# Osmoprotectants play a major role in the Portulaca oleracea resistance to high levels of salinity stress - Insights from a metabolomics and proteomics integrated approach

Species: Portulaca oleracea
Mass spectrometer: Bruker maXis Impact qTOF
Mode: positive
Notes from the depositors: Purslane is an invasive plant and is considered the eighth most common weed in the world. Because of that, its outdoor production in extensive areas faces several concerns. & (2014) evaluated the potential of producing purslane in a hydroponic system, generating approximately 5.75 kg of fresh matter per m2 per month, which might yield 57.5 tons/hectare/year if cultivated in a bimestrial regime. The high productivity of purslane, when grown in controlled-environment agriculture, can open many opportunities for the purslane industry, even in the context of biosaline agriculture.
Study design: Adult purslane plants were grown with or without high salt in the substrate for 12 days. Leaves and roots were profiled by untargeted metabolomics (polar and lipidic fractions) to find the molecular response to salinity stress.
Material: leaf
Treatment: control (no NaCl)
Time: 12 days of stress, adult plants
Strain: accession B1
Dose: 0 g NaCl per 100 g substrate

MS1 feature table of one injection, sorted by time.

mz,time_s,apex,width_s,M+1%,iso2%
955.189,896,9.4e2,9,-,-
468.391,896,1.1e3,8,-,-
913.667,896,9.1e2,5,-,-
934.874,896,7.9e2,8,-,-
461.365,897,1.4e3,83,-,-
982.883,897,1.3e3,32,-,-
522.601,897,8.2e2,3,-,-
809.581,898,1.4e3,21,-,-
751.539,898,1.3e3,28,-,-
722.518,898,1.1e3,16,-,-
424.898,898,8.5e2,22,-,-
441.299,898,9.8e2,31,-,-
868.124,898,9.0e2,15,-,-
875.304,898,7.9e2,5,-,-
290.185,898,7.6e2,6,-,-
797.583,899,1.2e3,11,-,-
505.856,899,1.0e3,24,-,-
623.033,899,8.4e2,18,-,-
550.630,899,7.8e2,3,-,-
926.167,899,9.6e2,33,-,-
360.325,899,7.9e2,2,-,-
681.163,900,1.2e3,7,-,-
654.336,900,9.0e2,11,-,-
867.623,900,8.7e2,15,-,-
388.256,900,8.4e2,13,-,-
361.029,901,1.1e3,34,-,-
561.563,901,9.1e2,9,-,-
479.241,901,8.8e2,4,-,-
810.083,901,8.0e2,21,-,-
1521.975,902,8.4e2,20,-,-
778.570,902,7.8e2,6,-,-
681.496,903,1.2e3,44,-,-
290.183,903,8.8e2,4,-,-
839.104,904,9.0e2,21,-,-
777.899,904,8.7e2,22,-,-
360.323,904,8.2e2,6,-,-
395.368,904,7.9e2,20,-,-
955.188,904,7.6e2,6,-,-
865.670,904,1.0e3,11,-,-
768.710,904,9.5e2,36,-,-
406.329,904,9.4e2,5,-,-
438.381,904,9.3e2,7,-,-
844.741,905,1.7e3,10,60,-
739.205,905,8.2e2,11,-,-
355.012,905,8.8e2,6,-,-
984.206,905,7.8e2,3,-,-
720.193,906,9.5e2,12,-,-
925.665,906,8.8e2,22,-,-
308.195,906,8.6e2,12,-,-
550.631,907,8.7e2,26,-,-
687.607,907,8.8e2,6,-,-
897.646,907,7.8e2,4,-,-
1100.290,908,8.1e2,6,-,-
954.687,908,9.0e2,12,-,-
758.223,908,7.6e2,9,79,-
758.888,909,1.2e3,24,-,-
937.822,909,1.0e3,13,-,-
855.625,909,9.4e2,20,-,-
661.816,909,9.2e2,13,110,-
659.612,909,8.9e2,6,-,-
867.622,909,8.6e2,5,-,-
807.730,909,7.8e2,3,-,-
983.707,910,8.5e2,13,-,-
933.871,910,1.5e3,29,-,-
433.333,910,9.9e2,27,-,-
522.598,910,9.3e2,13,-,-
468.392,910,8.8e2,5,-,-
954.801,910,8.4e2,6,-,-
720.527,910,8.0e2,8,-,-
300.897,911,9.5e2,16,-,-
816.596,912,8.8e2,4,-,-
953.797,912,1.5e3,29,-,-
984.210,912,9.4e2,4,-,-
621.657,912,9.1e2,4,-,-
535.546,913,1.1e3,75,-,-
722.521,913,7.6e2,3,-,-
988.934,913,7.8e2,5,-,-
638.684,914,1.1e3,34,-,-
780.560,914,7.8e2,8,-,-
703.582,915,1.1e3,31,-,-
867.623,915,1.0e3,27,-,-
296.333,915,9.4e2,6,-,-
299.259,915,7.8e2,15,-,-
759.224,916,1.2e3,124,-,-
300.895,916,9.1e2,4,-,-
839.103,917,9.2e2,10,-,-
664.469,917,8.9e2,13,-,-
360.324,917,7.8e2,4,-,-
324.154,917,1.5e3,40,-,-
687.608,917,7.7e2,6,-,-
353.269,918,9.2e2,5,-,-
801.748,918,8.6e2,5,-,-
874.971,918,1.0e3,13,-,-
297.243,918,9.4e2,44,-,-
654.334,918,8.3e2,4,-,-
602.538,919,1.3e3,11,-,-
700.510,919,9.2e2,10,-,-
806.725,919,1.0e3,34,-,-
424.898,919,8.5e2,18,-,-
303.309,920,1.3e3,13,-,-
896.644,921,1.1e3,54,-,-
661.817,921,7.9e2,2,-,-
296.332,921,1.2e3,5,-,-
868.125,921,9.5e2,12,-,-
810.081,921,8.8e2,5,-,-
758.886,921,8.6e2,11,-,-
970.883,921,7.9e2,7,-,-
818.726,922,1.4e3,21,-,-
739.539,922,7.6e2,9,-,-
795.729,922,1.5e3,31,-,-
780.559,922,1.2e3,10,-,-
368.427,922,9.8e2,7,-,-
522.599,923,9.2e2,10,-,-
925.665,923,9.7e2,8,-,-
867.623,924,1.0e3,27,-,-
549.562,924,7.8e2,13,-,-
867.623,925,1.0e3,27,-,-
899.783,925,1.6e3,13,-,-
653.565,925,1.0e3,11,-,-
482.406,925,1.0e3,25,-,-
509.850,925,8.5e2,9,-,-
777.900,926,1.1e3,10,-,-
415.431,926,9.1e2,12,-,-
758.552,926,8.5e2,7,-,-
531.854,926,1.2e3,4,-,-
378.901,927,7.7e2,5,-,-
920.709,928,1.2e3,14,-,-
954.687,928,8.9e2,11,116,-
523.866,929,1.0e3,29,-,-
897.144,929,9.5e2,21,-,-
751.537,929,8.4e2,3,-,-
315.255,929,8.2e2,6,-,-
700.843,929,7.7e2,7,-,-
797.798,929,1.5e3,24,-,-
470.334,929,1.0e3,35,-,-
778.235,929,9.2e2,21,-,-
482.407,929,8.9e2,3,-,-
422.999,929,8.6e2,5,-,-
438.381,929,7.6e2,26,-,-
810.081,930,8.7e2,6,-,-
868.126,930,8.5e2,8,-,-
855.626,930,8.0e2,11,-,-
700.511,930,7.6e2,6,-,-
367.115,931,1.4e3,12,-,-
817.723,931,1.3e3,26,-,-
832.741,931,1.0e3,14,-,-
797.582,931,9.4e2,13,-,-
778.569,931,8.9e2,8,-,-
681.493,932,9.6e2,10,-,-
739.876,932,8.5e2,5,-,-
300.896,932,1.1e3,18,-,-
687.608,933,1.0e3,16,-,-
505.855,933,1.0e3,22,-,-
299.260,933,7.9e2,10,-,-
1042.830,933,9.0e2,18,-,-
1071.272,933,8.6e2,7,-,-
838.602,934,8.8e2,10,-,-
799.678,934,8.3e2,7,-,-
1521.979,934,1.0e3,5,-,-
344.229,934,9.9e2,13,-,-
758.887,935,1.3e3,17,-,-
491.839,935,1.0e3,26,-,-
801.748,935,1.0e3,16,-,-
720.193,935,9.3e2,22,-,-
682.653,935,9.1e2,17,-,-
549.561,935,8.3e2,17,-,-
1038.880,935,1.4e3,20,-,-
430.245,935,1.3e3,33,-,-
780.562,935,1.1e3,2,108,-
1042.252,935,9.4e2,7,-,-
681.163,936,1.0e3,3,-,-
970.882,936,7.6e2,16,-,-
816.658,936,9.8e2,11,-,-
535.548,937,9.1e2,6,-,-
353.267,937,8.8e2,8,-,-
1058.808,937,9.7e2,7,-,-
855.959,937,9.3e2,9,-,-
925.666,937,8.0e2,12,-,-
662.152,937,7.7e2,4,-,-
859.764,937,7.6e2,6,-,-
1013.232,938,8.7e2,9,-,-
709.671,938,8.0e2,17,-,-
730.601,938,1.2e3,32,-,-
664.467,938,1.1e3,18,-,-
836.276,938,1.0e3,23,-,-
809.581,939,1.1e3,24,78,-
839.102,939,9.8e2,20,-,-
308.195,939,9.7e2,8,-,-
780.560,939,9.2e2,3,-,-
658.616,940,1.7e3,12,64,-
1041.827,940,1.1e3,27,-,-
858.758,940,9.8e2,15,-,-
937.823,940,8.2e2,5,-,-
719.861,941,8.6e2,2,-,-
388.255,941,8.4e2,4,-,-
815.653,941,1.2e3,20,-,-
809.746,941,8.0e2,3,-,-
356.911,942,1.5e3,7,-,-
438.380,942,9.4e2,4,-,-
512.416,942,8.5e2,8,-,-
